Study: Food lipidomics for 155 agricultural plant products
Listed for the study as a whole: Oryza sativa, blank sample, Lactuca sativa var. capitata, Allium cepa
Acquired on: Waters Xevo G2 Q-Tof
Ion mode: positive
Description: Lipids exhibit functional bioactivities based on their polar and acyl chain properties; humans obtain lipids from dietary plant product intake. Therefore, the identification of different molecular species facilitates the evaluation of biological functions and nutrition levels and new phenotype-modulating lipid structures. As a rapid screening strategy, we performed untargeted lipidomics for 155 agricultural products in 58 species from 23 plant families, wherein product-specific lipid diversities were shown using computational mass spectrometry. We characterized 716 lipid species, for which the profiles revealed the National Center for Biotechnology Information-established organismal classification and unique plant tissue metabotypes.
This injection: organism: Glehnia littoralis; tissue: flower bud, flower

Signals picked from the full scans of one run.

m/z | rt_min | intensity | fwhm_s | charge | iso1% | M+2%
994.707 | 9.45 | 6.4e2 | 9 | - | - | -
603.523 | 9.45 | 5.4e2 | 17 | - | - | -
717.517 | 9.45 | 5.2e2 | 21 | - | - | -
907.731 | 9.45 | 4.3e2 | 16 | - | - | -
905.169 | 9.47 | 1.5e3 | 11 | - | - | -
905.052 | 9.47 | 8.7e2 | 13 | - | - | -
606.563 | 9.47 | 7.8e2 | 9 | - | - | -
988.890 | 9.47 | 7.3e2 | 11 | - | - | -
606.537 | 9.47 | 6.1e2 | 13 | - | - | -
907.006 | 9.47 | 4.3e2 | 9 | - | - | -
1150.987 | 9.47 | 3.3e2 | 16 | - | - | -
906.684 | 9.50 | 1.1e3 | 18 | - | - | -
170.129 | 9.50 | 9.7e2 | 54 | - | - | -
691.510 | 9.50 | 8.4e2 | 28 | - | - | -
183.147 | 9.50 | 3.7e2 | 16 | - | - | -
1023.907 | 9.50 | 3.1e2 | 21 | - | - | -
719.541 | 9.50 | 2.8e2 | 22 | - | - | -
714.500 | 9.54 | 1.2e3 | 11 | - | - | -
936.779 | 9.54 | 9.0e2 | 15 | - | - | -
1018.914 | 9.54 | 5.2e2 | 18 | - | - | -
149.019 | 9.54 | 4.7e2 | 12 | - | - | -
575.500 | 9.54 | 4.1e2 | 11 | - | - | -
1020.715 | 9.54 | 2.9e2 | 7 | - | - | -
1060.943 | 9.57 | 1.7e3 | 13 | 1 | 59 | -
951.772 | 9.57 | 1.3e3 | 7 | - | - | -
969.887 | 9.57 | 1.2e3 | 12 | - | - | -
714.508 | 9.57 | 1.2e3 | 27 | - | - | -
1019.890 | 9.57 | 6.9e2 | 11 | - | - | -
717.534 | 9.57 | 6.4e2 | 6 | - | - | -
1010.900 | 9.57 | 5.8e2 | 15 | - | - | -
1018.884 | 9.57 | 4.8e2 | 10 | - | - | -
1032.917 | 9.57 | 4.7e2 | 13 | - | - | -
690.505 | 9.60 | 1.5e3 | 31 | - | - | -
892.835 | 9.60 | 1.1e3 | 11 | - | - | -
970.864 | 9.60 | 9.9e2 | 11 | - | - | -
716.521 | 9.60 | 9.3e2 | 7 | - | - | -
986.862 | 9.60 | 8.3e2 | 15 | - | - | -
983.865 | 9.62 | 8.7e2 | 10 | - | - | -
1073.955 | 9.62 | 7.1e2 | 8 | - | - | -
696.670 | 9.62 | 4.6e2 | 11 | - | - | -
962.818 | 9.63 | 1.0e3 | 5 | - | - | -
984.882 | 9.63 | 9.6e2 | 13 | - | - | -
985.906 | 9.63 | 9.5e2 | 7 | 1 | 94 | -
1178.022 | 9.63 | 5.1e2 | 10 | - | - | -
1087.970 | 9.63 | 4.2e2 | 7 | - | - | -
139.123 | 9.63 | 3.9e2 | 21 | - | - | -
1026.906 | 9.65 | 1.1e3 | 5 | 1 | 50 | -
1007.899 | 9.65 | 1.0e3 | 16 | - | - | -
1072.943 | 9.65 | 5.4e2 | 6 | - | - | -
156.116 | 9.65 | 3.7e2 | 5 | - | - | -
1030.910 | 9.65 | 3.5e2 | 15 | - | - | -
871.573 | 9.65 | 3.4e2 | 3 | - | - | -
1008.916 | 9.65 | 3.0e2 | 6 | - | - | -
899.796 | 9.66 | 4.7e2 | 6 | - | - | -
167.036 | 9.66 | 3.3e2 | 25 | - | - | -
896.760 | 9.66 | 2.5e2 | 5 | - | - | -
949.879 | 9.68 | 4.5e2 | 4 | - | - | -
692.496 | 9.68 | 3.3e2 | 2 | - | - | -
708.655 | 9.69 | 3.2e2 | 6 | - | - | -
986.893 | 9.69 | 1.1e3 | 7 | - | - | -
392.281 | 9.69 | 4.3e2 | 17 | - | - | -
949.818 | 9.69 | 2.5e2 | 2 | - | - | -
924.820 | 9.69 | 2.5e2 | 2 | - | - | -
169.135 | 9.70 | 1.0e3 | 11 | - | - | -
1062.908 | 9.70 | 4.6e2 | 6 | - | - | -
301.218 | 9.70 | 4.3e2 | 5 | - | - | -
1199.030 | 9.70 | 3.7e2 | 2 | - | - | -
575.510 | 9.70 | 2.6e2 | 3 | - | - | -
697.480 | 9.70 | 6.1e2 | 3 | - | - | -
987.912 | 9.70 | 5.4e2 | 3 | 1 | 49 | -
719.529 | 9.70 | 4.1e2 | 4 | - | - | -
1176.997 | 9.70 | 2.8e2 | 2 | - | - | -
190.957 | 9.70 | 7.1e2 | 3 | - | - | -
1049.954 | 9.70 | 5.2e2 | 2 | - | - | -
749.775 | 9.70 | 3.1e2 | 3 | - | - | -
921.852 | 9.71 | 5.8e2 | 11 | - | - | -
279.158 | 9.71 | 4.3e2 | 3 | - | - | -
1048.933 | 9.71 | 4.0e2 | 3 | - | - | -
692.529 | 9.71 | 4.0e2 | 3 | - | - | -
1035.910 | 9.71 | 3.2e2 | 1 | - | - | -
875.777 | 9.71 | 2.5e2 | 5 | - | - | -
960.881 | 9.71 | 1.4e3 | 2 | 1 | 42 | -
149.932 | 9.71 | 1.2e3 | 6 | - | - | -
207.156 | 9.71 | 6.0e2 | 2 | - | - | -
758.570 | 9.71 | 5.2e2 | 2 | - | - | -
1074.956 | 9.71 | 3.5e2 | 1 | - | - | -
923.781 | 9.71 | 3.1e2 | 4 | - | - | -
766.736 | 9.72 | 7.0e2 | 5 | - | - | -
1063.930 | 9.72 | 5.0e2 | 3 | - | - | -
971.854 | 9.72 | 4.7e2 | 3 | - | - | -
782.565 | 9.72 | 3.6e2 | 1 | - | - | -
998.905 | 9.72 | 3.6e2 | 2 | - | - | -
858.803 | 9.72 | 1.9e3 | 6 | 1 | 78 | 34
904.827 | 9.72 | 1.3e3 | 3 | - | - | -
129.102 | 9.72 | 6.6e2 | 2 | - | - | -
183.150 | 9.72 | 5.6e2 | 10 | - | - | -
974.883 | 9.72 | 4.6e2 | 2 | - | - | -
879.823 | 9.72 | 4.2e2 | 3 | - | - | -
1018.892 | 9.73 | 8.1e2 | 1 | - | - | -
691.501 | 9.73 | 6.0e2 | 2 | - | - | -
876.801 | 9.73 | 5.3e2 | 2 | 1 | 45 | -
1022.886 | 9.73 | 6.8e2 | 2 | - | - | -
943.825 | 9.73 | 3.7e2 | 2 | - | - | -
338.338 | 9.73 | 3.4e2 | 2 | - | - | -
760.572 | 9.73 | 3.0e2 | 7 | - | - | -
894.833 | 9.73 | 2.5e2 | 2 | - | - | -
986.910 | 9.74 | 8.7e2 | 4 | - | - | -
190.962 | 9.74 | 5.6e2 | 3 | - | - | -
921.870 | 9.74 | 5.2e2 | 10 | - | - | -
943.856 | 9.74 | 4.9e2 | 3 | - | - | -
874.762 | 9.74 | 3.2e2 | 2 | - | - | -
694.638 | 9.74 | 3.2e2 | 5 | - | - | -
951.856 | 9.74 | 3.1e2 | 2 | - | - | -
125.110 | 9.74 | 9.0e2 | 2 | - | - | -
898.739 | 9.74 | 5.5e2 | 2 | - | - | -
207.160 | 9.74 | 4.0e2 | 4 | - | - | -
877.765 | 9.74 | 2.6e2 | 5 | - | - | -
942.833 | 9.74 | 4.1e2 | 6 | - | - | -
128.107 | 9.74 | 3.9e2 | 7 | - | - | -
882.846 | 9.74 | 3.9e2 | 2 | - | - | -
1025.937 | 9.74 | 2.9e2 | 3 | - | - | -
392.287 | 9.75 | 6.9e2 | 8 | - | - | -
219.171 | 9.75 | 4.1e2 | 4 | - | - | -
1009.901 | 9.75 | 2.6e2 | 3 | - | - | -
149.024 | 9.76 | 1.2e3 | 6 | - | - | -
716.524 | 9.76 | 8.0e2 | 3 | - | - | -
963.874 | 9.76 | 7.1e2 | 6 | - | - | -
118.087 | 9.76 | 2.7e2 | 6 | - | - | -
985.887 | 9.78 | 1.1e3 | 4 | - | - | -
1023.924 | 9.78 | 1.0e3 | 6 | - | - | -
905.832 | 9.78 | 7.4e2 | 4 | - | - | -
1126.987 | 9.78 | 6.7e2 | 5 | - | - | -
717.518 | 9.78 | 4.8e2 | 9 | - | - | -
673.478 | 9.78 | 4.8e2 | 3 | - | - | -
697.666 | 9.78 | 4.2e2 | 10 | - | - | -
301.208 | 9.78 | 4.0e2 | 4 | - | - | -
927.778 | 9.78 | 2.6e2 | 5 | - | - | -
949.902 | 9.79 | 1.5e3 | 4 | 1 | 19 | -
997.868 | 9.79 | 3.6e2 | 4 | - | - | -
1448.371 | 9.79 | 2.8e2 | 5 | - | - | -
1010.918 | 9.79 | 2.7e2 | 7 | - | - | -
1038.981 | 9.80 | 9.3e2 | 9 | - | - | -
899.789 | 9.80 | 6.9e2 | 8 | - | - | -
1022.942 | 9.80 | 5.8e2 | 5 | - | - | -
987.837 | 9.80 | 5.0e2 | 7 | - | - | -
715.513 | 9.80 | 4.3e2 | 4 | - | - | -
874.789 | 9.80 | 3.8e2 | 5 | - | - | -
697.476 | 9.80 | 3.2e2 | 12 | - | - | -
901.799 | 9.81 | 1.4e3 | 19 | - | - | -
423.399 | 9.81 | 1.0e3 | 8 | - | - | -
718.535 | 9.81 | 8.0e2 | 14 | - | - | -
427.371 | 9.81 | 5.0e2 | 9 | - | - | -
913.794 | 9.81 | 3.1e2 | 6 | - | - | -
943.835 | 9.81 | 3.1e2 | 5 | - | - | -
1129.009 | 9.81 | 2.8e2 | 8 | - | - | -
786.612 | 9.81 | 2.6e2 | 5 | - | - | -
882.824 | 9.82 | 1.5e3 | 7 | - | - | -
911.807 | 9.82 | 1.3e3 | 6 | - | - | -
883.806 | 9.82 | 4.4e2 | 7 | - | - | -
279.162 | 9.82 | 3.4e2 | 7 | - | - | -
1011.911 | 9.84 | 1.0e3 | 10 | - | - | -
190.957 | 9.84 | 8.0e2 | 15 | - | - | -
696.664 | 9.84 | 7.4e2 | 8 | - | - | -
871.569 | 9.84 | 3.4e2 | 12 | - | - | -
397.383 | 9.85 | 1.9e3 | 9 | - | - | -
1011.896 | 9.85 | 1.1e3 | 6 | - | - | -
188.959 | 9.85 | 8.8e2 | 36 | - | - | -
1022.925 | 9.85 | 7.9e2 | 4 | - | - | -
998.901 | 9.85 | 5.1e2 | 6 | - | - | -
950.892 | 9.85 | 4.6e2 | 5 | - | - | -
338.340 | 9.85 | 2.8e2 | 12 | - | - | -
199.174 | 9.85 | 2.5e2 | 11 | - | - | -
1012.922 | 9.87 | 1.3e3 | 5 | 1 | 50 | 17
912.819 | 9.87 | 8.0e2 | 10 | - | - | -
1038.996 | 9.87 | 6.5e2 | 5 | - | - | -
898.784 | 9.87 | 4.8e2 | 12 | - | - | -
933.731 | 9.87 | 3.6e2 | 5 | - | - | -
114.092 | 9.87 | 3.5e2 | 16 | - | - | -
976.897 | 9.89 | 1.7e3 | 14 | - | - | -
1004.919 | 9.89 | 4.6e2 | 6 | - | - | -
988.857 | 9.89 | 3.8e2 | 5 | - | - | -
954.803 | 9.89 | 3.6e2 | 7 | - | - | -
898.826 | 9.89 | 3.0e2 | 6 | - | - | -
1040.013 | 9.89 | 2.9e2 | 6 | - | - | -
1049.953 | 9.90 | 1.5e3 | 11 | 1 | 25 | -
962.891 | 9.90 | 1.1e3 | 14 | - | - | -
171.151 | 9.90 | 5.4e2 | 16 | - | - | -
876.812 | 9.90 | 5.2e2 | 9 | - | - | -
691.512 | 9.90 | 4.9e2 | 10 | - | - | -
990.894 | 9.90 | 4.9e2 | 7 | - | - | -
599.499 | 9.90 | 3.0e2 | 9 | - | - | -
1062.965 | 9.91 | 1.0e3 | 7 | 1 | 72 | 21
1057.986 | 9.91 | 3.8e2 | 5 | - | - | -
695.454 | 9.91 | 2.6e2 | 8 | - | - | -
718.541 | 9.93 | 6.6e2 | 8 | - | - | -
1017.928 | 9.93 | 5.0e2 | 10 | - | - | -
946.879 | 9.94 | 1.5e3 | 10 | - | - | -
1013.900 | 9.94 | 8.2e2 | 7 | - | - | -
933.707 | 9.94 | 6.9e2 | 8 | - | - | -
963.808 | 9.94 | 4.8e2 | 3 | - | - | -
1034.924 | 9.94 | 4.0e2 | 10 | - | - | -
899.851 | 9.94 | 3.6e2 | 6 | - | - | -
217.047 | 9.94 | 3.3e2 | 3 | - | - | -
953.788 | 9.96 | 1.2e3 | 8 | 1 | 53 | -
988.902 | 9.96 | 1.2e3 | 10 | - | - | -
714.503 | 9.96 | 9.5e2 | 12 | 1 | 36 | -
169.132 | 9.96 | 9.1e2 | 15 | - | - | -
1020.913 | 9.96 | 7.1e2 | 6 | - | - | -
1056.977 | 9.96 | 6.7e2 | 3 | - | - | -
1050.980 | 9.96 | 5.2e2 | 5 | - | - | -
427.376 | 9.96 | 5.2e2 | 14 | - | - | -
717.520 | 9.96 | 4.8e2 | 11 | - | - | -
934.729 | 9.96 | 3.1e2 | 5 | - | - | -
1062.955 | 9.97 | 9.9e2 | 8 | - | - | -
633.581 | 9.97 | 7.4e2 | 7 | - | - | -
1006.883 | 9.97 | 6.5e2 | 5 | - | - | -
691.502 | 9.97 | 5.6e2 | 7 | - | - | -
1221.058 | 9.97 | 5.0e2 | 7 | - | - | -
1020.893 | 9.97 | 4.8e2 | 6 | - | - | -
1046.941 | 9.97 | 4.3e2 | 7 | - | - | -
151.125 | 9.97 | 3.2e2 | 15 | - | - | -
1220.048 | 9.97 | 3.1e2 | 6 | - | - | -
859.812 | 9.99 | 1.7e3 | 7 | 1 | 30 | -
1015.926 | 9.99 | 6.2e2 | 6 | 1 | 61 | -
946.839 | 9.99 | 5.0e2 | 8 | - | - | -
1008.909 | 9.99 | 4.0e2 | 6 | - | - | -
953.764 | 9.99 | 3.8e2 | 5 | - | - | -
575.511 | 9.99 | 3.0e2 | 11 | - | - | -
980.797 | 10.00 | 6.8e2 | 6 | - | - | -
979.823 | 10.00 | 5.8e2 | 8 | - | - | -
1221.080 | 10.00 | 3.2e2 | 8 | - | - | -
963.827 | 10.01 | 1.7e3 | 7 | 1 | 65 | 27
989.904 | 10.01 | 6.7e2 | 15 | - | - | -
1029.906 | 10.01 | 4.8e2 | 10 | - | - | -
118.085 | 10.01 | 3.1e2 | 9 | - | - | -
207.159 | 10.01 | 3.0e2 | 5 | - | - | -
691.519 | 10.01 | 2.5e2 | 7 | - | - | -
996.898 | 10.03 | 1.6e3 | 6 | 1 | 68 | 35
1074.959 | 10.03 | 1.0e3 | 8 | 1 | 75 | 43
972.906 | 10.03 | 9.4e2 | 8 | - | - | -
920.863 | 10.03 | 7.6e2 | 10 | - | - | -
903.804 | 10.03 | 5.1e2 | 10 | - | - | -
979.783 | 10.03 | 3.2e2 | 9 | - | - | -
427.364 | 10.03 | 2.6e2 | 8 | - | - | -
902.816 | 10.05 | 1.8e3 | 17 | - | - | -
1028.934 | 10.05 | 1.0e3 | 10 | - | - | -
1060.958 | 10.05 | 9.3e2 | 6 | - | - | -
128.106 | 10.05 | 6.3e2 | 3 | - | - | -
921.828 | 10.05 | 5.1e2 | 8 | - | - | -
876.811 | 10.05 | 4.5e2 | 5 | - | - | -
941.832 | 10.05 | 3.6e2 | 15 | - | - | -
1088.971 | 10.05 | 3.4e2 | 6 | 1 | 81 | -
1072.923 | 10.05 | 2.5e2 | 6 | - | - | -
786.595 | 10.05 | 2.5e2 | 7 | - | - | -
719.467 | 10.08 | 2.8e2 | 6 | - | - | -
878.818 | 10.08 | 2.5e2 | 6 | - | - | -
898.764 | 10.09 | 1.3e3 | 3 | - | - | -
989.845 | 10.09 | 1.3e3 | 4 | - | - | -
1012.926 | 10.09 | 1.2e3 | 7 | 1 | 67 | -
921.876 | 10.09 | 7.6e2 | 3 | - | - | -
690.514 | 10.09 | 6.8e2 | 7 | - | - | -
904.816 | 10.09 | 6.2e2 | 4 | - | - | -
1101.001 | 10.09 | 5.1e2 | 6 | - | - | -
1061.017 | 10.09 | 4.9e2 | 4 | - | - | -
279.161 | 10.09 | 4.8e2 | 4 | - | - | -
1032.905 | 10.09 | 4.2e2 | 13 | - | - | -
899.795 | 10.09 | 3.9e2 | 4 | - | - | -
1149.867 | 10.09 | 3.8e2 | 7 | - | - | -
1058.996 | 10.11 | 1.7e3 | 7 | 1 | 72 | -
1100.974 | 10.11 | 9.0e2 | 7 | - | - | -
1102.983 | 10.11 | 6.6e2 | 4 | - | - | -
1040.933 | 10.11 | 5.3e2 | 6 | - | - | -
1148.882 | 10.11 | 4.7e2 | 5 | - | - | -
129.103 | 10.11 | 4.4e2 | 10 | - | - | -
759.576 | 10.11 | 3.3e2 | 5 | - | - | -
1054.933 | 10.12 | 1.0e3 | 5 | - | - | -
149.933 | 10.12 | 7.9e2 | 16 | - | - | -
1086.956 | 10.12 | 4.1e2 | 4 | - | - | -
217.053 | 10.12 | 3.3e2 | 5 | - | - | -
392.290 | 10.12 | 2.9e2 | 3 | - | - | -
990.851 | 10.13 | 1.0e3 | 7 | - | - | -
1005.831 | 10.13 | 9.4e2 | 5 | - | - | -
1147.856 | 10.13 | 3.7e2 | 4 | - | - | -
695.468 | 10.13 | 3.7e2 | 8 | - | - | -
207.159 | 10.13 | 3.6e2 | 5 | - | - | -
901.810 | 10.13 | 9.3e2 | 4 | - | - | -
714.515 | 10.13 | 5.1e2 | 4 | - | - | -
1060.986 | 10.13 | 4.0e2 | 3 | - | - | -
884.804 | 10.13 | 4.0e2 | 4 | - | - | -
199.173 | 10.13 | 3.4e2 | 4 | - | - | -
901.794 | 10.14 | 6.8e2 | 4 | - | - | -
1060.026 | 10.14 | 6.4e2 | 3 | - | - | -
944.843 | 10.14 | 4.4e2 | 3 | - | - | -
125.102 | 10.14 | 2.8e2 | 5 | - | - | -
874.782 | 10.15 | 4.1e2 | 21 | - | - | -
1150.875 | 10.15 | 3.4e2 | 7 | - | - | -
155.118 | 10.15 | 3.0e2 | 3 | - | - | -
988.908 | 10.16 | 1.4e3 | 8 | - | - | -
1391.303 | 10.16 | 3.7e2 | 3 | - | - | -
1062.958 | 10.16 | 3.3e2 | 6 | 1 | 87 | -
976.915 | 10.16 | 3.0e2 | 3 | - | - | -
884.841 | 10.17 | 1.3e3 | 5 | - | - | -
1042.933 | 10.17 | 8.0e2 | 2 | - | - | -
427.378 | 10.17 | 6.3e2 | 4 | 1 | 33 | -
190.958 | 10.17 | 6.0e2 | 4 | - | - | -
1130.999 | 10.17 | 5.0e2 | 1 | - | - | -
1158.042 | 10.17 | 3.9e2 | 2 | - | - | -
898.793 | 10.17 | 3.8e2 | 6 | - | - | -
944.860 | 10.17 | 2.5e2 | 4 | - | - | -
988.917 | 10.18 | 1.6e3 | 7 | 1 | 54 | -
1179.023 | 10.18 | 8.3e2 | 4 | - | - | -
758.576 | 10.18 | 8.2e2 | 4 | - | - | -
575.501 | 10.18 | 5.5e2 | 1 | - | - | -
158.157 | 10.18 | 5.2e2 | 2 | - | - | -
139.127 | 10.18 | 4.4e2 | 3 | - | - | -
279.152 | 10.18 | 2.9e2 | 4 | - | - | -
909.852 | 10.18 | 7.7e2 | 2 | - | - | -
183.148 | 10.18 | 4.5e2 | 14 | - | - | -
1012.900 | 10.18 | 4.3e2 | 3 | - | - | -
907.763 | 10.18 | 3.5e2 | 2 | - | - | -
900.796 | 10.19 | 1.3e3 | 9 | - | - | -
941.836 | 10.19 | 6.5e2 | 1 | - | - | -
951.835 | 10.19 | 5.4e2 | 5 | - | - | -
759.560 | 10.19 | 3.2e2 | 2 | - | - | -
1017.931 | 10.19 | 3.1e2 | 1 | - | - | -
896.763 | 10.19 | 2.5e2 | 3 | - | - | -
794.747 | 10.19 | 6.7e2 | 3 | - | - | -
167.035 | 10.19 | 4.6e2 | 16 | - | - | -
950.879 | 10.19 | 4.3e2 | 1 | - | - | -
691.491 | 10.19 | 4.3e2 | 3 | - | - | -
692.506 | 10.19 | 3.4e2 | 6 | - | - | -
1448.366 | 10.19 | 3.3e2 | 9 | - | - | -
974.900 | 10.19 | 1.7e3 | 4 | 1 | 32 | -
885.848 | 10.19 | 8.3e2 | 7 | - | - | -
1130.056 | 10.19 | 5.5e2 | 2 | - | - | -
721.481 | 10.19 | 4.3e2 | 2 | - | - | -
782.577 | 10.19 | 2.8e2 | 4 | - | - | -
1130.013 | 10.20 | 1.1e3 | 7 | - | - | -
149.930 | 10.20 | 1.1e3 | 5 | - | - | -
1180.021 | 10.20 | 4.7e2 | 5 | - | - | -
794.787 | 10.20 | 3.2e2 | 2 | - | - | -
876.787 | 10.20 | 3.0e2 | 3 | - | - | -
942.846 | 10.20 | 2.8e2 | 5 | - | - | -
887.848 | 10.20 | 2.5e2 | 4 | - | - | -
1170.035 | 10.20 | 2.5e2 | 4 | - | - | -
909.870 | 10.20 | 8.6e2 | 3 | 1 | 37 | -
871.580 | 10.20 | 4.3e2 | 2 | - | - | -
958.876 | 10.20 | 4.2e2 | 3 | - | - | -
1179.003 | 10.20 | 3.5e2 | 2 | - | - | -
1076.954 | 10.20 | 3.4e2 | 3 | - | - | -
338.347 | 10.20 | 3.3e2 | 3 | - | - | -
1448.395 | 10.20 | 3.2e2 | 2 | - | - | -
782.562 | 10.20 | 3.2e2 | 4 | - | - | -
1197.055 | 10.21 | 8.6e2 | 6 | - | - | -
989.910 | 10.21 | 4.7e2 | 2 | - | - | -
279.159 | 10.21 | 3.5e2 | 2 | - | - | -
903.823 | 10.21 | 1.1e3 | 15 | - | - | -
898.783 | 10.21 | 5.2e2 | 2 | - | - | -
949.871 | 10.21 | 4.7e2 | 3 | - | - | -
129.103 | 10.21 | 4.6e2 | 4 | - | - | -
1157.023 | 10.22 | 1.2e3 | 2 | - | - | -
1013.909 | 10.22 | 6.7e2 | 4 | - | - | -
219.177 | 10.22 | 3.2e2 | 4 | - | - | -
697.477 | 10.22 | 3.1e2 | 4 | - | - | -
1001.934 | 10.22 | 2.5e2 | 2 | - | - | -
718.535 | 10.23 | 6.4e2 | 9 | - | - | -
1016.937 | 10.23 | 6.1e2 | 6 | - | - | -
125.108 | 10.23 | 5.0e2 | 7 | - | - | -
794.778 | 10.23 | 4.8e2 | 3 | 1 | 55 | -
139.124 | 10.23 | 3.7e2 | 2 | - | - | -
1013.941 | 10.23 | 1.0e3 | 1 | - | - | -
169.134 | 10.23 | 9.6e2 | 12 | - | - | -
1014.924 | 10.23 | 9.3e2 | 5 | - | - | -
758.563 | 10.23 | 4.8e2 | 5 | - | - | -
939.814 | 10.23 | 3.3e2 | 1 | - | - | -
1103.003 | 10.23 | 2.6e2 | 2 | - | - | -
1160.976 | 10.23 | 2.6e2 | 3 | - | - | -
903.835 | 10.23 | 9.7e2 | 3 | - | - | -
886.834 | 10.23 | 7.7e2 | 5 | - | - | -
1198.047 | 10.23 | 6.2e2 | 2 | - | - | -
908.859 | 10.24 | 1.2e3 | 5 | - | - | -
716.526 | 10.24 | 6.9e2 | 2 | - | - | -
1015.943 | 10.24 | 6.1e2 | 7 | - | - | -
1196.081 | 10.24 | 4.7e2 | 2 | - | - | -
952.828 | 10.24 | 2.7e2 | 2 | - | - | -
149.027 | 10.24 | 1.3e3 | 2 | - | - | -
1182.036 | 10.24 | 6.4e2 | 2 | - | - | -
950.892 | 10.24 | 5.1e2 | 3 | - | - | -
943.857 | 10.24 | 3.5e2 | 6 | 1 | 80 | -
151.125 | 10.24 | 3.2e2 | 2 | - | - | -
183.156 | 10.24 | 3.1e2 | 2 | - | - | -
149.933 | 10.25 | 1.0e3 | 16 | - | - | -
1196.027 | 10.25 | 6.3e2 | 3 | - | - | -
901.827 | 10.25 | 5.8e2 | 4 | - | - | -
719.545 | 10.25 | 3.5e2 | 2 | - | - | -
943.839 | 10.25 | 2.6e2 | 2 | - | - | -
391.280 | 10.25 | 1.6e3 | 2 | - | - | -
1158.026 | 10.25 | 6.7e2 | 3 | - | - | -
301.215 | 10.25 | 4.8e2 | 4 | - | - | -
279.161 | 10.25 | 4.5e2 | 4 | - | - | -
